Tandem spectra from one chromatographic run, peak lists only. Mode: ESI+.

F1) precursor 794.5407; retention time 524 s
87.0472 40
99.0854 51
103.0424 32
108.0890 48
115.0803 32
117.0952 100
157.1249 60
166.1314 33
175.1360 77
186.1270 42
233.1778 67
273.1861 24
389.2492 41
447.2903 50
563.3749 24
637.3719 27
695.4237 27
753.4556 30
791.5142 48
791.8523 59
792.1794 45
792.5421 24

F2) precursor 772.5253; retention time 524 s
87.0475 42
99.0840 30
108.0891 51
115.0789 58
117.0942 100
137.1102 36
157.1074 22
157.1257 54
175.1360 57
186.1282 27
215.1467 20
233.1778 54
291.2165 24
331.2062 22
389.2503 22
447.2897 28
477.2726 27
505.3338 26
651.3925 27
709.4340 26
767.4698 29
768.4746 23

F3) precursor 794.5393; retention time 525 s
87.0483 38
99.0841 47
103.0419 23
108.0901 50
115.0783 47
117.0937 93
157.1250 59
175.1357 100
186.1287 30
233.1754 57
313.2035 43
389.2502 40
447.2960 28
505.3343 24
563.3832 25
579.3286 31
621.4227 22
637.3714 25
753.4542 30
791.5112 24
791.8442 41
792.1855 24

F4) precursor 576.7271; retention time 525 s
115.0800 49
117.0917 34
175.1335 45
313.1986 30
331.1918 35
349.1841 36
389.2448 45
393.2152 92
429.2935 32
447.2855 61
505.3336 100
509.2950 28
557.4493 27
563.3556 33
573.4042 48

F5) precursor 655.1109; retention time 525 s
87.0460 49
99.0832 50
115.0786 58
117.0941 94
133.0894 78
175.1350 78
177.1151 43
233.1778 54
313.2039 40
389.2558 76
393.2093 41
447.2854 52
448.2875 36
505.3398 44
563.3737 35
595.3973 100
595.7278 72
621.4095 43
652.0754 38
652.4023 40
653.0707 59
653.3932 76

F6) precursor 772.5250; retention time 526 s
87.0476 34
99.0837 25
103.0420 22
108.0899 18
115.0797 30
117.0934 100
157.1056 22
157.1265 34
172.0938 20
175.1346 64
233.1793 38
389.2529 37
419.2276 21
447.2908 26
477.2703 19
505.3351 37
563.3734 17
593.3475 21
651.3973 29
709.4261 27
747.4794 15
767.4681 16

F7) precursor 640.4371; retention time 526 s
89.0637 36
99.0844 71
115.0776 60
117.0933 97
133.0884 100
144.0806 36
157.1243 73
177.1156 58
233.1761 42
313.1983 51
331.2130 38
447.2913 59
491.2850 43
563.3778 58
621.4170 40
623.3947 41
625.3995 45
637.4087 68
637.7299 65
638.0730 69
638.3856 77
638.7200 47

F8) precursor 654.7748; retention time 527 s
87.0482 41
89.0640 22
99.0858 34
108.0896 29
115.0791 31
117.0940 100
133.0900 38
175.1361 91
177.1146 34
233.1766 31
255.1598 26
371.2399 31
389.2538 45
390.2239 24
447.2863 51
505.3344 58
563.3713 51
595.3928 28
621.4230 33
652.0673 24
652.4108 37
653.0587 48

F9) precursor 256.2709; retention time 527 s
69.0739 23
70.0705 41
83.0909 60
84.0841 100
93.0731 16
97.1051 14
98.1002 19
196.2046 14
238.2562 58
239.2612 19

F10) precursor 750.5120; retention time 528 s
87.0496 10
99.0837 9
101.1000 10
103.0423 10
108.0890 11
115.0787 12
117.0938 28
133.0874 8
157.1264 14
175.1348 22
233.1770 9
433.2741 7
447.2911 14
549.3207 7
665.4071 7
688.4562 8
721.4926 8
747.4830 84
747.8151 100
748.1528 73
748.4858 39
748.8203 13

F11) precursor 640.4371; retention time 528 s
87.0469 50
115.0785 50
117.0945 100
133.0882 70
157.1275 34
175.1357 44
177.1127 31
233.1772 45
255.1589 32
389.2505 44
426.2548 28
447.2926 61
505.3344 61
525.2878 52
563.3784 37
583.3335 28
585.3912 40
597.3475 37
621.4069 41
637.7287 34
638.3771 38
638.7199 39

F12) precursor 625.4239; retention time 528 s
87.0484 4
117.0947 11
133.0875 3
175.1349 4
233.1791 3
349.1852 2
389.2506 5
393.9739 3
447.2931 6
475.9893 2
477.9914 5
481.2644 4
503.3178 3
505.3343 3
540.0049 10
558.0188 4
563.3720 3
597.3474 4
622.0280 100
622.7225 4
623.0380 21
623.3958 5

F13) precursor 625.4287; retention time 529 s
115.0782 4
117.0937 9
133.0910 6
175.1376 4
177.1159 3
313.2018 4
389.2525 5
447.2927 4
475.9978 4
477.9864 8
481.2606 4
505.3344 5
539.2997 4
540.0090 14
541.0103 4
558.0161 7
563.3807 4
622.0283 100
622.7234 4
623.0320 27
623.3990 3
623.7145 3

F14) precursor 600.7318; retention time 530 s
87.0477 50
89.0646 24
99.0843 23
115.0778 29
117.0944 100
133.0887 38
157.1073 18
157.1234 32
175.1355 45
177.1154 17
233.1777 21
331.2048 17
363.1584 17
389.2516 41
393.2153 16
447.2975 40
505.3328 26
537.3083 19
563.3738 30
581.3840 19
593.3813 16
598.3743 18

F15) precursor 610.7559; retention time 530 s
87.0472 43
89.0638 36
99.0843 50
115.0786 35
117.0945 100
133.0891 48
157.1270 31
175.1359 80
177.1140 31
313.2018 40
349.1869 24
371.2445 25
389.2561 54
407.1899 24
437.2407 66
447.2912 39
447.7642 34
495.2749 33
505.3307 42
563.3684 31
608.0431 46
608.3895 32

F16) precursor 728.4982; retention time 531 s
87.0476 45
99.0829 44
108.0889 95
115.0781 50
117.0943 95
137.1105 37
157.1247 80
175.1352 92
186.1271 32
233.1780 53
331.2136 42
389.2167 47
389.2520 100
447.2945 66
505.2937 45
505.3368 69
506.3340 32
563.3397 32
621.4217 33
679.4565 35
699.4775 50
703.7883 45

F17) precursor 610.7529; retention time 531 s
59.0553 39
87.0470 83
99.0838 33
108.0894 46
115.0789 68
117.0936 91
133.0879 60
157.1229 65
175.1358 90
177.1160 47
233.1750 38
313.2004 42
389.2548 85
393.2028 34
437.2365 61
447.2938 100
469.2883 29
505.3351 65
553.3163 30
563.3754 36
608.0502 66
608.3908 32

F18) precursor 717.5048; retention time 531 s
99.0833 48
108.0885 30
115.0783 33
117.0591 53
117.0939 100
133.0904 36
157.1258 56
175.0992 27
175.1346 69
233.1430 25
233.1713 26
389.2168 68
389.2463 41
447.2576 57
505.2979 68
563.3423 68
621.3817 71
664.0908 26
679.4213 76
680.4319 27
714.4766 36
714.9841 39

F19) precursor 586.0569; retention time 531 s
79.0683 53
87.0471 48
89.0636 51
99.0832 55
108.0897 71
115.0811 47
117.0938 85
133.0879 83
157.1044 64
175.1387 77
177.1133 59
186.1307 37
255.1483 37
299.1393 97
313.1987 41
377.1758 40
389.2509 68
390.2582 41
419.2664 39
447.2878 100
505.3400 59
563.3817 53

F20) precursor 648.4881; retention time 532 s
87.0475 57
89.0642 40
99.0845 50
103.0420 29
108.0891 46
115.0783 60
117.0941 67
133.0894 47
137.1105 54
157.1257 61
175.1363 100
233.1748 31
371.2437 29
447.2941 31
563.3801 29
621.4112 34
625.4093 40
625.7462 33
626.0719 41
645.0800 76
645.4103 52
645.7485 33

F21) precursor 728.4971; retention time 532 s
87.0491 26
99.0837 30
108.0889 58
115.0784 52
117.0943 100
157.1230 41
175.1353 55
186.1259 25
233.1752 55
389.2114 26
389.2503 49
447.2922 65
505.3325 35
563.3670 25
593.3901 20
621.4021 20
651.4210 20
674.1136 19
674.4395 35
674.7698 20
699.4902 24
699.9784 21

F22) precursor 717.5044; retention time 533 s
87.0471 38
99.0835 60
108.0906 30
115.0767 36
117.0591 57
117.0937 96
157.1120 42
175.1346 95
186.1094 37
233.1775 45
389.2143 84
447.2574 100
505.2987 64
506.3052 28
563.3450 47
621.3843 43
658.7709 31
659.1052 44
679.4364 62
680.4193 25
714.4755 28
715.4418 26

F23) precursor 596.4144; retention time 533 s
87.0468 59
89.0634 44
99.0840 43
115.0787 70
117.0937 100
133.0886 57
175.1356 100
233.1746 37
313.2000 31
331.2135 42
371.2384 44
389.2423 48
393.2126 69
447.2935 56
451.2446 71
454.2759 32
505.3328 71
509.2910 38
563.3706 38
567.3250 62
593.3763 44
593.7057 30

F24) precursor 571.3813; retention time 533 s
81.0757 38
87.0493 73
99.0860 39
108.0890 33
115.0780 100
117.0949 78
133.0897 67
135.1214 36
157.1275 35
175.1377 96
233.1814 37
276.1168 40
331.2156 42
389.2551 48
429.2871 32
447.2961 36
449.2388 46
468.2822 32
505.3091 32
506.3342 35
563.3779 38
569.3870 38

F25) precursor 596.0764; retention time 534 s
87.0497 45
89.0643 40
99.0834 41
115.0777 53
117.0929 90
133.0895 65
144.0782 32
157.1248 43
175.1368 56
177.1158 27
331.2099 28
349.1842 30
389.2437 52
393.2115 35
418.2523 26
447.2916 100
448.2922 26
505.3346 51
509.2975 45
523.3127 27
563.3766 40
567.3327 53

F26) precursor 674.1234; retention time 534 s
89.0633 10
99.0845 8
117.0948 21
133.0890 10
144.0815 7
175.1357 9
177.1163 9
233.1772 9
391.2325 8
449.2752 8
507.3132 8
614.7424 14
615.0843 14
615.4266 7
670.4537 54
670.7024 7
670.9581 100
671.4563 54
671.9563 15
672.0969 7
672.4030 14
672.4578 11

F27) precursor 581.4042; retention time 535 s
87.0482 57
89.0624 29
99.0831 42
115.0784 83
117.0941 100
133.0897 64
157.1233 50
175.1338 51
233.1765 28
299.1404 46
305.1578 25
313.1956 35
331.2111 36
349.1826 80
389.2511 95
403.2392 29
407.2256 33
421.2411 28
447.2909 62
465.2641 51
505.3333 34
523.3104 61

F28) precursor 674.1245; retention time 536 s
87.0488 12
89.0654 15
99.0841 13
115.0806 13
117.0950 28
133.0882 24
144.0789 13
157.1251 10
175.1359 20
177.1143 13
233.1749 16
389.2567 12
597.3472 10
614.7502 12
615.0782 15
670.4573 69
670.6991 20
670.9579 100
671.4592 51
671.9603 15
672.0911 11
672.4185 14

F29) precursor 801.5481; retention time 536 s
99.0847 40
103.0423 32
108.0897 28
115.0779 48
117.0946 100
157.1247 46
175.1367 63
186.1255 40
215.1475 26
233.1766 61
389.2536 48
419.2289 43
446.2856 24
447.2936 44
505.3381 39
535.3080 33
563.3771 34
621.4193 25
651.3953 29
709.4414 38
745.1903 34
767.4761 26

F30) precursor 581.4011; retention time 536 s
87.0479 17
99.0854 27
108.0913 13
115.0774 30
117.0940 69
133.0903 23
157.1134 16
175.1359 37
233.1837 14
299.1409 100
349.1906 26
363.2013 25
389.2511 43
390.2573 16
407.2249 34
447.2941 37
465.2701 23
505.3393 42
512.3243 13
523.3177 16
537.3240 13
563.3742 16

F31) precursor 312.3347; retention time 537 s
88.0797 100
197.0470 22

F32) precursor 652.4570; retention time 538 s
87.0482 11
89.0644 5
99.0841 7
108.0878 5
115.0780 10
117.0942 13
133.0890 13
157.1252 9
175.1361 6
233.1770 5
437.2354 6
447.3000 5
491.3154 5
590.7350 7
649.3394 5
649.4173 94
649.7523 100
650.0864 61
650.4216 39
650.6701 11
650.7584 10
650.9158 8

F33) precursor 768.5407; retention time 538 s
87.0474 8
99.0833 8
108.0899 7
117.0937 23
157.1251 16
175.1355 25
233.1758 7
375.2005 9
389.2532 8
433.2484 9
491.2850 17
549.3227 10
607.3679 15
665.4120 9
707.8126 7
712.7908 8
723.4519 11
765.5170 30
766.0173 26
766.1558 7
766.5109 17
766.8322 100

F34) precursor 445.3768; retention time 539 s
81.0746 6
95.0896 8
149.0984 8
164.0871 13
165.0938 100
166.0980 14
177.0943 15
190.1007 5
191.1108 5
203.1058 10
205.1247 20
219.1396 8
231.1406 11
427.3620 12
428.3646 23
429.3692 7
443.3024 12
443.3362 6

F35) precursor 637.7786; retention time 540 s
87.0477 15
99.0848 10
108.0881 5
115.0792 8
117.0939 15
133.0896 13
157.1256 8
175.1362 19
177.1165 8
233.1800 5
331.2081 5
389.2519 8
447.2937 12
491.3053 6
505.3328 11
563.3841 8
634.6689 6
634.7404 97
635.0746 100
635.4130 63
635.7423 27
636.0752 12

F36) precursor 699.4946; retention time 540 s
87.0479 28
99.0840 32
115.0802 30
117.0947 91
133.0890 29
157.1057 27
157.1263 35
175.1362 80
233.1790 37
313.1975 28
331.2131 26
389.2482 44
447.2946 100
505.3348 63
563.3765 55
564.3798 25
621.4287 48
644.7615 43
645.0900 56
645.4221 40
679.4627 32
696.9667 26

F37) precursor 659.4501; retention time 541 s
81.0368 23
99.0848 28
115.0783 43
117.0941 100
133.0899 44
175.1364 90
233.1763 43
331.2114 24
339.1911 22
389.2492 31
447.2948 43
483.2786 21
505.3336 69
525.2844 33
539.2995 25
563.3786 34
600.3762 26
604.7430 29
605.0739 30
621.4166 26
655.3819 28
657.7360 44

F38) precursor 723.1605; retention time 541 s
87.0476 12
89.0632 9
99.0844 17
115.0797 7
117.0939 25
133.0893 15
144.0785 8
157.1243 16
175.1349 21
177.1162 7
188.1061 7
233.1766 11
437.2397 7
663.4480 9
663.7832 9
667.4227 6
668.7762 8
669.0982 13
697.4344 9
720.4799 12
720.9853 12
721.4934 100

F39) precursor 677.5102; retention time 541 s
87.0489 17
99.0835 18
103.0423 6
108.0891 26
115.0782 13
117.0944 34
133.0879 7
137.1115 8
157.1237 18
175.1370 25
233.1768 7
309.2296 6
619.4144 6
619.7519 8
620.0863 8
621.4206 5
674.1071 64
674.4432 100
674.7751 49
675.1074 27
675.4500 9
675.7858 8

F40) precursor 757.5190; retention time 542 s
99.0834 52
115.0791 40
117.0941 100
132.1057 39
157.1061 50
157.1255 60
175.1363 86
186.1268 64
233.1771 71
313.2036 34
389.2507 47
447.2560 40
447.2947 74
505.3345 70
563.3445 43
621.3771 46
679.4575 41
708.1334 35
708.4684 42
728.5011 46
729.0055 35
737.4700 44

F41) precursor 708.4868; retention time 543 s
87.0485 8
99.0842 7
115.0790 9
117.0948 20
133.0886 16
144.0810 8
157.1255 16
166.0935 9
175.1358 15
177.1137 10
233.1767 9
648.7683 7
649.1038 10
653.4328 8
654.4234 12
670.4604 13
670.9565 12
671.4651 8
705.7753 9
706.0934 7
706.4671 100
706.9687 70

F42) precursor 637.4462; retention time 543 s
87.0489 18
89.0620 18
99.0840 23
115.0791 26
117.0942 49
157.1250 28
175.1349 28
177.1180 20
313.2021 20
389.2525 44
404.2369 22
433.2641 21
437.2377 21
447.2932 34
505.3344 24
611.3628 17
634.1497 70
634.7397 61
635.0723 70
635.1506 100
635.4078 61
635.7415 25

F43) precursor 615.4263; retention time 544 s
87.0482 21
89.0638 21
117.0942 53
157.1256 21
175.1373 31
223.0663 36
225.0478 23
285.0101 53
286.0097 29
287.0087 29
299.0628 30
300.0643 28
355.0710 81
356.0717 100
357.0693 81
359.0333 22
371.1030 30
372.1003 29
373.1022 23
389.2499 24
447.2958 28
505.3351 27

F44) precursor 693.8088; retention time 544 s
87.0485 39
89.0632 28
99.0838 30
115.0786 49
117.0934 100
133.0886 65
144.0820 27
157.1250 22
166.0941 24
175.1343 55
177.1160 41
233.1760 32
382.2307 23
389.2493 38
449.2725 25
563.3730 27
621.4133 23
634.0976 28
634.4276 52
634.7619 23
681.4426 26
691.4398 30

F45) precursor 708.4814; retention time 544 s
99.0847 29
115.0778 22
117.0933 45
133.0893 44
157.1057 16
157.1252 25
175.1355 44
233.1753 20
389.2506 19
419.2590 16
463.2870 16
648.7703 49
649.1097 51
649.4357 23
654.0897 21
670.4584 22
670.9601 17
693.4509 16
705.4393 30
706.4646 94
706.7683 27
706.9753 100

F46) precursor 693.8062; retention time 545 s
87.0457 31
89.0646 43
99.0842 53
108.0886 24
115.0786 34
117.0947 68
133.0896 100
157.1231 33
175.1373 61
233.1771 45
389.2454 30
425.2679 24
447.2937 48
463.2867 23
563.3713 32
579.3717 27
634.0972 44
634.4265 38
639.4236 26
639.7498 27
690.7639 25
691.4431 28

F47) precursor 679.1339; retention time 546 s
87.0488 21
89.0647 28
99.0844 40
115.0782 37
117.0940 100
133.0894 64
175.1362 59
177.1178 36
233.1788 38
349.1867 19
377.2163 21
391.2347 20
407.2282 20
435.2583 19
447.2865 21
505.3221 21
607.3686 19
619.7482 29
676.0936 33
676.4288 27
676.7623 22
677.4399 33

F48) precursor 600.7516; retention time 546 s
87.0470 46
99.0833 56
108.0912 39
115.0787 43
117.0946 100
133.0896 72
157.1240 47
175.1353 81
233.1768 46
313.1992 60
349.1871 62
371.2433 35
389.2548 51
407.2216 31
447.2928 67
465.2654 29
505.3355 64
523.3129 64
563.3805 29
581.3538 40
595.3755 32
598.4004 37

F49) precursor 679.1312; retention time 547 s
87.0479 71
89.0637 49
99.0838 95
108.0904 59
117.0939 100
133.0893 88
157.1234 53
175.1353 65
233.1767 54
349.1879 36
371.2390 34
377.2154 36
391.2355 39
447.2928 56
505.3297 39
563.3793 38
675.9308 37
676.0895 43
676.1911 56
676.4333 90
676.7645 47
677.4106 45

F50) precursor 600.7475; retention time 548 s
87.0480 44
89.0651 20
99.0849 24
117.0954 60
133.0891 45
157.1220 26
175.1353 32
233.1765 33
305.1562 21
313.2043 33
331.2124 29
349.1886 21
363.2000 31
389.2540 48
447.2946 100
448.2975 28
454.2840 31
465.2703 35
505.3370 28
563.3719 30
581.3447 34
598.4019 24

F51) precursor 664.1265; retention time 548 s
87.0486 37
99.0842 33
108.0888 30
117.0949 100
133.0886 55
151.0871 26
157.1255 30
175.1363 50
177.1166 39
233.1761 32
333.1920 29
389.2430 43
447.2839 44
505.3335 28
527.3078 25
609.4210 37
609.7510 28
610.0825 28
651.4208 25
661.4255 42
661.7493 43
662.0872 30

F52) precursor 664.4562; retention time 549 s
87.0485 76
99.0835 44
103.0445 30
115.0798 55
117.0947 100
132.1063 30
133.0882 58
157.1247 44
175.1355 98
177.1142 40
233.1777 43
389.2487 46
391.2302 33
447.2870 51
477.3040 30
505.3363 40
609.7505 36
621.4166 32
653.4153 30
661.4189 45
661.7541 56
662.0866 30

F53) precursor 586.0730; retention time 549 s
87.0491 44
89.0636 47
99.0843 45
115.0807 38
117.0942 79
175.1347 57
177.1128 33
288.1497 40
299.1407 56
301.1576 100
305.1592 41
363.1954 34
374.2368 33
389.2476 89
421.2377 66
435.2578 33
447.2983 64
479.2910 33
505.3326 44
537.3253 38
563.3741 44
584.3884 67

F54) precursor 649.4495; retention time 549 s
87.0464 31
89.0655 33
99.0848 30
108.0902 24
115.0793 39
117.0939 100
133.0883 68
157.1252 33
175.1362 49
177.1163 37
233.1764 30
389.2536 39
407.2267 21
447.2576 29
447.2903 32
476.2780 26
505.2993 21
505.3305 22
563.3728 21
646.7422 21
647.0790 38
647.4230 50

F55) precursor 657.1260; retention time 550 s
87.0471 9
89.0627 12
115.0793 7
117.0936 13
133.0890 13
157.1258 12
175.1357 18
177.1156 11
349.1852 6
363.2003 5
389.2521 7
393.2072 6
432.2667 5
447.2878 10
505.3310 7
653.9222 6
654.0911 97
654.1769 18
654.4225 100
654.7550 63
655.0908 24
655.4305 10

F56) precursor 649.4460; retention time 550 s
87.0469 59
89.0634 63
99.0831 50
108.0901 46
115.0785 72
117.0946 100
133.0880 74
144.0807 38
175.1356 98
177.1152 40
233.1760 39
389.2534 48
421.2405 33
435.2626 38
437.2330 39
447.2950 37
449.2706 34
505.3334 40
623.3961 36
646.7478 35
647.0714 75
647.4163 47

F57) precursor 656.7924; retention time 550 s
89.0643 11
115.0798 12
117.0950 19
133.0892 16
144.0803 8
157.1256 13
175.1363 18
177.1160 8
233.1760 9
331.2092 6
389.2499 16
437.2372 8
447.2880 14
505.3368 10
563.3677 8
653.7407 7
653.9173 15
654.0911 83
654.1735 15
654.4249 100
654.7571 57
655.0955 16

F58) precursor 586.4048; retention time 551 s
87.0499 50
99.0830 45
115.0794 43
117.0942 100
157.1247 70
175.1351 75
177.1133 40
233.1804 33
288.1448 32
299.1453 56
301.1579 79
313.2003 36
331.2098 33
389.2508 77
447.2938 83
448.3094 35
505.3248 43
551.3404 30
575.3757 45
584.3790 84
584.6293 85
584.8865 59

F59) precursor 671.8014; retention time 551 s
87.0484 46
115.0792 26
117.0936 74
133.0893 35
157.1267 25
175.1355 37
389.2492 46
447.2945 40
455.2757 26
481.2634 25
505.3334 30
563.3810 24
609.7543 38
621.4162 36
649.4282 33
649.7635 40
650.0974 24
668.7610 77
669.0995 100
669.4319 80
669.7745 42
670.1078 27

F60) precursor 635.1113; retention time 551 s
87.0487 37
89.0634 41
99.0829 53
108.0885 45
115.0780 44
117.0948 89
133.0888 83
157.1269 54
175.1369 91
177.1163 50
233.1775 47
313.1997 43
363.1608 42
389.2543 84
421.2055 39
447.2939 74
449.2726 43
631.9075 41
632.0652 64
632.1608 71
632.3982 95
633.1470 100

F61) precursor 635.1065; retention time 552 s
87.0472 47
99.0834 61
115.0781 42
117.0942 100
133.0889 59
157.1248 61
175.1369 97
177.1141 33
233.1785 45
371.2443 35
389.2469 42
419.2621 46
447.2945 51
505.3361 46
567.3298 36
625.3707 37
631.9131 50
632.0645 50
632.1599 96
632.4056 78
632.9060 41
633.1517 75

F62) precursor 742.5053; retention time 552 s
87.0484 55
99.0837 35
117.0940 97
133.0883 100
157.1242 36
175.1359 77
177.1150 57
233.1760 39
375.2377 34
389.2495 40
433.2712 33
438.2907 36
447.2967 53
467.3076 49
505.3374 46
609.3839 34
679.4629 40
682.7900 40
683.1259 42
688.1102 57
688.4445 61
740.4929 34

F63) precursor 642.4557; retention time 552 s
87.0482 17
89.0640 12
99.0836 13
108.0898 11
115.0780 13
117.0947 37
133.0886 20
157.1263 12
175.1348 24
233.1740 10
389.2491 15
393.2079 12
411.2471 10
447.2922 22
505.3319 13
563.3776 11
620.4118 10
621.4157 9
639.4138 100
639.7466 99
640.0817 88
640.4142 24

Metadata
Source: Mus musculus
Mass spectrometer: impact
Study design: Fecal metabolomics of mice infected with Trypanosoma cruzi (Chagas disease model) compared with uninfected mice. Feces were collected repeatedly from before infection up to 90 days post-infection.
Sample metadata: material: feces; method: LC-MS C18 positive ESI, maXis Impact; time: day 3 post-infection; treatment: Trypanosoma cruzi infection (CL+Luc); extract: 50% methanol; infection phase: post; health: Chagas disease (infected); latitude and longitude as deposited: 32.84 N, 117.26 W
Accession: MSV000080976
